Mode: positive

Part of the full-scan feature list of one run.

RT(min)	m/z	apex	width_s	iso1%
17.50	726.633	8.0e1	8	-
17.50	526.537	7.5e1	12	-
17.50	385.296	6.3e1	5	-
17.50	511.398	5.0e1	4	-
17.50	714.708	3.9e1	4	-
17.50	541.558	3.9e1	6	-
17.51	663.467	7.2e1	4	-
17.51	511.495	7.1e1	10	-
17.51	717.571	7.0e1	10	-
17.51	768.672	6.4e1	8	-
17.51	773.245	6.4e1	12	-
17.51	788.617	5.2e1	6	-
17.52	492.446	9.8e1	4	-
17.52	464.411	9.4e1	4	-
17.52	688.204	8.5e1	6	67
17.52	688.675	7.5e1	8	-
17.52	413.288	4.1e1	4	-
17.53	585.501	1.2e2	4	-
17.53	654.582	1.1e2	11	-
17.53	624.648	9.2e1	4	-
17.53	655.562	8.5e1	7	-
17.53	544.472	8.4e1	10	-
17.53	409.354	6.9e1	22	-
17.53	747.580	6.4e1	18	-
17.53	420.356	4.6e1	5	-
17.53	584.614	4.5e1	7	-
17.54	504.442	9.3e1	15	-
17.54	703.549	8.8e1	6	-
17.54	439.397	8.2e1	4	-
17.54	486.393	7.6e1	11	-
17.54	690.694	6.0e1	5	-
17.54	716.569	6.0e1	3	-
17.54	724.648	4.8e1	3	-
17.54	611.195	4.1e1	9	-
17.55	531.460	1.1e2	4	-
17.55	650.656	1.0e2	4	-
17.55	541.452	9.2e1	8	-
17.55	581.476	7.3e1	7	-
17.55	719.551	6.0e1	6	-
17.55	472.375	4.4e1	11	-
17.55	652.534	3.7e1	4	-
17.55	487.386	1.2e2	9	-
17.55	519.460	1.1e2	5	-
17.55	645.514	1.0e2	4	-
17.55	661.633	6.8e1	6	-
17.55	448.376	5.4e1	4	-
17.55	777.589	5.0e1	4	-
17.55	358.260	3.8e1	4	-
17.56	463.399	1.1e2	5	-
17.56	539.515	1.1e2	4	-
17.56	492.448	1.0e2	7	-
17.56	540.440	7.2e1	6	-
17.56	697.597	6.7e1	3	-
17.56	354.292	5.9e1	14	-
17.56	498.509	4.8e1	11	-
17.56	555.570	4.5e1	8	-
17.56	383.338	3.7e1	3	-
17.57	607.585	1.0e2	4	-
17.57	540.551	9.1e1	6	-
17.57	652.667	7.9e1	11	-
17.57	512.519	7.4e1	26	-
17.57	744.608	6.4e1	5	-
17.57	711.588	5.3e1	4	-
17.57	291.254	4.9e1	15	-
17.57	791.618	4.9e1	4	-
17.58	476.411	8.2e1	15	-
17.58	394.348	6.0e1	2	-
17.58	739.625	4.1e1	3	-
17.59	599.510	1.1e2	8	-
17.59	478.431	1.1e2	30	-
17.59	551.526	1.1e2	5	-
17.59	495.455	9.4e1	9	-
17.59	664.660	8.8e1	4	-
17.59	705.526	7.6e1	10	-
17.59	658.630	7.2e1	4	-
17.59	758.620	4.9e1	3	-
17.59	998.297	4.3e1	5	83
17.59	349.294	4.0e1	10	-
17.60	591.545	1.1e2	5	-
17.60	703.561	9.7e1	5	-
17.60	383.335	5.4e1	2	-
17.60	569.586	4.9e1	4	-
17.61	313.237	1.2e2	15	-
17.61	105.956	1.1e2	11	-
17.61	514.430	9.3e1	11	-
17.61	627.537	9.2e1	3	-
17.61	102.092	7.0e1	19	-
17.61	672.645	6.5e1	4	-
17.61	666.689	6.3e1	6	-
17.61	533.372	1.1e2	11	-
17.61	733.576	8.5e1	5	-
17.61	724.656	4.9e1	4	-
17.61	336.305	4.2e1	3	-
17.61	1000.306	4.1e1	5	-
17.61	190.990	3.8e1	2	-
17.62	415.303	1.2e2	43	33
17.62	555.459	1.0e2	22	-
17.62	663.482	9.0e1	17	-
17.62	371.282	8.6e1	5	-
17.62	597.502	8.6e1	4	-
17.62	689.547	7.3e1	4	-
17.62	740.642	6.8e1	4	-
17.62	460.370	6.4e1	10	-
17.62	229.139	6.0e1	6	-
17.62	359.242	5.3e1	6	-
17.62	358.271	5.1e1	4	-
17.62	716.705	4.9e1	8	-
17.62	338.344	4.3e1	6	-
17.62	331.212	4.2e1	6	-
17.62	821.599	4.1e1	6	-
17.63	443.337	1.2e2	14	-
17.63	558.481	1.0e2	6	-
17.63	667.563	6.1e1	4	-
17.63	706.717	4.7e1	3	-
17.64	459.346	1.1e2	7	-
17.64	543.450	1.1e2	5	-
17.64	644.601	8.9e1	4	-
17.64	666.578	6.5e1	5	-
17.64	373.234	4.4e1	8	-
17.64	761.580	4.3e1	6	-
17.65	641.542	1.1e2	4	-
17.65	610.629	1.0e2	5	-
17.65	474.391	6.7e1	5	-
17.65	322.293	5.3e1	3	-
17.66	616.573	1.1e2	11	-
17.66	655.566	9.6e1	5	-
17.66	525.508	9.5e1	5	-
17.66	690.692	5.9e1	5	-
17.66	647.513	5.9e1	4	-
17.66	625.645	4.4e1	3	-
17.66	315.178	3.8e1	6	-
17.66	549.342	3.6e1	5	-
17.66	479.430	1.1e2	3	-
17.66	491.427	1.1e2	15	-
17.66	670.591	1.0e2	4	-
17.66	607.591	9.6e1	6	-
17.66	533.481	9.5e1	3	-
17.66	678.674	9.2e1	8	-
17.66	544.478	8.3e1	3	-
17.66	669.577	8.2e1	5	-
17.66	792.248	8.1e1	5	-
17.66	707.503	7.7e1	5	72
17.66	756.630	5.9e1	6	-
17.66	436.379	5.5e1	2	-
17.66	484.487	4.7e1	7	-
17.66	772.242	4.5e1	4	-
17.66	793.566	3.9e1	6	-
17.67	494.456	1.2e2	14	-
17.67	499.400	1.0e2	17	-
17.67	583.489	9.6e1	7	-
17.67	540.453	8.8e1	4	-
17.67	394.343	6.8e1	12	-
17.67	716.568	6.7e1	8	-
17.67	368.308	6.4e1	16	-
17.67	774.231	4.9e1	6	-
17.68	596.609	1.2e2	12	-
17.68	660.641	1.0e2	11	-
17.68	674.646	8.6e1	5	-
17.68	409.353	7.6e1	7	-
17.68	448.384	6.4e1	8	-
17.68	777.581	6.0e1	5	-
17.68	505.327	4.9e1	9	-
17.69	518.464	1.0e2	4	-
17.69	616.478	9.8e1	16	-
17.69	464.410	9.4e1	3	-
17.69	516.441	8.0e1	11	-
17.69	647.627	6.3e1	8	-
17.69	367.320	4.8e1	4	-
17.69	723.474	4.1e1	5	-
17.69	327.257	4.1e1	7	-
17.69	665.455	3.3e1	4	-
17.70	712.634	1.0e2	7	-
17.70	630.594	9.7e1	7	-
17.70	581.571	9.4e1	5	-
17.70	411.361	8.9e1	4	-
17.70	685.215	7.9e1	6	-
17.70	408.360	7.6e1	8	-
17.70	675.638	6.3e1	8	-
17.70	725.630	6.1e1	4	-
17.70	660.511	5.6e1	4	-
17.70	173.082	3.8e1	6	-
17.71	593.575	1.2e2	13	-
17.71	569.475	1.1e2	7	-
17.71	530.452	1.1e2	9	-
17.71	449.383	1.1e2	22	-
17.71	466.424	1.1e2	20	-
17.71	461.382	1.1e2	31	-
17.71	544.465	9.9e1	6	-
17.71	395.337	8.3e1	37	-
17.71	694.716	5.6e1	11	-
17.71	788.602	3.9e1	4	-
17.72	493.446	1.2e2	13	-
17.72	533.473	1.2e2	17	-
17.72	582.590	1.2e2	6	-
17.72	658.522	1.2e2	3	-
17.72	492.439	9.5e1	8	-
17.72	644.612	9.2e1	4	-
17.72	417.318	7.8e1	6	-
17.72	471.376	7.3e1	11	-
17.72	547.394	7.3e1	5	-
17.72	625.534	6.9e1	7	-
17.72	661.634	5.3e1	4	-
17.72	720.733	4.1e1	3	-
17.72	640.560	1.1e2	8	-
17.72	554.561	1.1e2	8	-
17.72	643.567	1.0e2	5	-
17.72	437.384	9.2e1	11	-
17.72	511.496	8.4e1	5	-
17.72	408.354	7.8e1	5	-
17.72	623.625	7.7e1	7	-
17.72	610.191	7.0e1	11	-
17.72	758.597	4.7e1	5	-
17.72	442.425	4.6e1	5	-
17.72	677.508	4.6e1	2	-
17.72	706.728	4.4e1	3	-
17.72	398.358	3.6e1	5	-
17.72	804.603	3.5e1	5	-
17.73	621.582	1.2e2	5	-
17.73	591.558	1.2e2	5	-
17.73	598.518	1.0e2	6	-
17.73	577.543	9.8e1	6	-
17.73	659.531	9.4e1	8	-
17.73	674.656	8.4e1	6	-
17.73	393.316	7.3e1	14	-
17.73	738.612	5.6e1	4	-
17.73	663.666	5.3e1	6	-
17.73	336.299	5.2e1	5	-
17.73	556.576	5.2e1	7	-
17.73	434.368	5.0e1	3	-
17.73	751.524	4.9e1	6	-
17.73	427.388	4.4e1	7	-
17.74	559.489	1.1e2	5	-
17.74	447.361	1.1e2	12	-
17.74	423.362	9.0e1	7	-
17.74	676.668	9.0e1	5	-
17.74	704.694	7.3e1	5	-
17.74	733.578	7.3e1	4	-
17.74	215.127	6.8e1	18	-
17.74	705.536	6.7e1	5	-
17.74	354.286	5.9e1	5	-
17.74	352.306	3.2e1	6	-
17.75	479.428	1.2e2	7	-
17.75	565.540	1.1e2	3	-
17.75	701.580	1.1e2	7	-
17.75	407.336	1.1e2	29	-
17.75	518.454	1.1e2	6	-
17.75	480.441	1.1e2	6	-
17.75	501.415	1.0e2	18	-
17.75	541.449	9.4e1	10	-
17.75	380.328	9.4e1	13	-
17.75	516.444	8.6e1	7	-
17.75	638.654	8.5e1	5	-
17.75	555.455	8.4e1	4	-
17.75	448.378	7.1e1	6	-
17.75	743.639	5.4e1	4	-
17.75	687.200	4.2e1	4	-
17.75	624.208	4.0e1	6	-
17.75	406.335	3.9e1	4	-
17.75	355.289	3.8e1	5	-
17.76	595.579	1.1e2	6	-
17.76	217.106	1.1e2	30	-
17.76	490.428	8.9e1	8	-
17.76	616.474	8.5e1	4	-
17.76	391.298	7.7e1	5	-
17.76	483.375	5.7e1	4	-
17.76	383.332	4.8e1	10	-
17.76	426.397	4.6e1	8	-
17.76	597.615	4.5e1	6	-
17.77	463.395	1.2e2	12	-
17.77	597.510	1.2e2	7	-
17.77	540.545	1.1e2	12	-
17.77	481.440	1.1e2	10	-
17.77	515.426	1.0e2	38	-
17.77	540.443	9.9e1	6	-
17.77	728.615	8.3e1	3	-
17.77	462.393	7.7e1	5	-
17.77	526.536	7.6e1	7	-
17.77	444.344	4.6e1	4	-
17.77	505.446	1.2e2	2	-
17.77	273.168	1.2e2	4	-
17.77	599.516	1.1e2	9	-
17.77	610.623	1.1e2	4	-
17.77	499.406	1.1e2	6	-
17.77	558.488	1.1e2	7	-
17.77	451.397	1.1e2	10	-
17.77	619.585	1.0e2	4	-
17.77	421.352	1.0e2	9	-
17.77	433.355	9.2e1	3	-
17.77	409.358	9.0e1	6	-
17.77	525.510	8.5e1	4	-
17.77	544.469	8.5e1	3	-
17.77	425.383	7.6e1	4	-
17.77	577.409	5.6e1	7	-
17.77	718.723	4.7e1	6	-
17.77	904.731	4.5e1	3	-
17.77	759.247	4.4e1	5	-
17.77	413.276	4.4e1	4	-
17.77	377.314	3.7e1	3	-
17.77	612.195	3.5e1	3	-
17.78	322.295	7.8e1	6	-
17.78	682.599	7.8e1	5	-
17.78	744.587	7.0e1	4	-
17.78	368.302	5.9e1	4	-
17.78	229.141	5.3e1	4	-
17.79	486.393	7.5e1	4	-
17.79	611.193	5.2e1	8	-
17.79	432.344	3.8e1	3	-
17.79	482.829	3.2e1	9	-
17.80	647.617	8.6e1	5	-
17.80	635.630	7.5e1	3	-
17.80	445.800	6.7e1	5	-
17.81	748.578	5.4e1	3	-
17.83	451.793	7.9e1	5	-
17.83	224.991	6.5e1	3	-
17.84	170.967	6.0e1	3	-
17.86	156.973	1.0e2	11	-
17.87	125.963	7.6e1	9	-
17.87	199.984	7.4e1	7	-
17.87	137.967	4.6e1	4	-
17.87	282.903	4.3e1	5	-
17.87	262.865	4.0e1	5	-
17.88	328.886	9.1e1	7	-
17.88	277.862	8.6e1	5	-
17.88	326.881	5.1e1	5	-
17.88	420.789	4.1e1	4	-
17.88	239.892	3.4e1	5	-
17.88	143.043	3.1e1	5	-
17.88	121.961	1.1e2	9	-
17.88	130.010	9.2e1	11	-
17.88	163.995	5.8e1	8	-
17.88	127.971	3.9e1	5	-
17.89	171.995	1.1e2	13	-
17.89	271.891	7.2e1	6	-
17.89	155.994	5.2e1	4	-
17.89	109.022	4.2e1	12	-
17.89	117.938	3.6e1	13	-
17.90	286.897	3.3e1	4	-
17.91	105.966	5.0e1	9	-
17.91	102.015	4.9e1	18	-
17.91	167.979	3.3e1	6	-
17.92	406.795	5.0e1	4	-
17.92	371.795	4.1e1	3	-
17.93	110.521	7.6e1	13	-
17.93	138.998	6.2e1	8	-
17.93	199.991	4.4e1	8	-
17.93	140.994	3.6e1	7	-
17.93	361.793	3.5e1	4	-
17.93	187.961	3.5e1	4	-
17.94	169.981	1.1e2	14	-
17.94	254.862	7.7e1	14	-
17.94	112.962	6.7e1	10	-
17.94	404.799	3.9e1	6	-
17.94	247.946	7.0e1	14	-
17.94	155.990	6.7e1	7	-
17.94	129.960	4.5e1	9	-
17.95	304.891	9.1e1	11	-
17.95	256.877	9.0e1	6	-
17.96	176.976	3.9e1	6	-
17.97	408.787	1.2e2	10	19
17.97	147.971	1.1e2	12	-
17.97	183.988	7.2e1	9	-
17.97	480.721	6.4e1	5	-
17.97	201.001	5.1e1	8	-
17.97	597.654	3.4e1	9	-
17.98	453.778	6.5e1	13	-
17.98	223.994	4.6e1	6	-
17.99	263.866	7.0e1	18	-
17.99	276.894	5.2e1	5	-
18.00	114.969	1.2e2	21	-
18.00	480.725	5.6e1	12	-
18.00	481.724	3.5e1	7	-
18.01	270.890	3.6e1	4	-
18.01	199.987	3.3e1	6	-
18.02	259.890	1.0e2	7	-
18.02	480.717	6.5e1	6	-
18.02	155.996	5.2e1	6	-
18.02	260.881	4.4e1	4	-
18.02	404.809	3.6e1	4	-
18.04	285.890	6.7e1	5	-
18.04	230.887	3.3e1	3	-
18.04	138.996	3.2e1	3	-
18.04	143.044	3.2e1	7	-
18.05	318.795	5.7e1	4	-
18.05	276.899	5.6e1	16	-
18.05	244.872	5.4e1	7	-
18.06	318.798	5.7e1	14	-
18.07	184.987	5.5e1	5	-
18.08	183.989	4.1e1	2	-
18.09	140.959	3.9e1	6	-
18.09	131.973	3.6e1	16	-
18.12	156.972	3.9e1	8	-
18.17	145.931	4.6e1	16	-
18.17	130.009	4.0e1	18	-
18.18	158.004	7.0e1	22	-
18.20	151.951	3.9e1	5	-
18.22	115.968	5.3e1	11	-
18.24	363.790	3.7e1	5	-
18.25	182.982	9.7e1	12	-
18.28	258.888	1.0e2	3	-
18.29	139.968	7.0e1	11	-
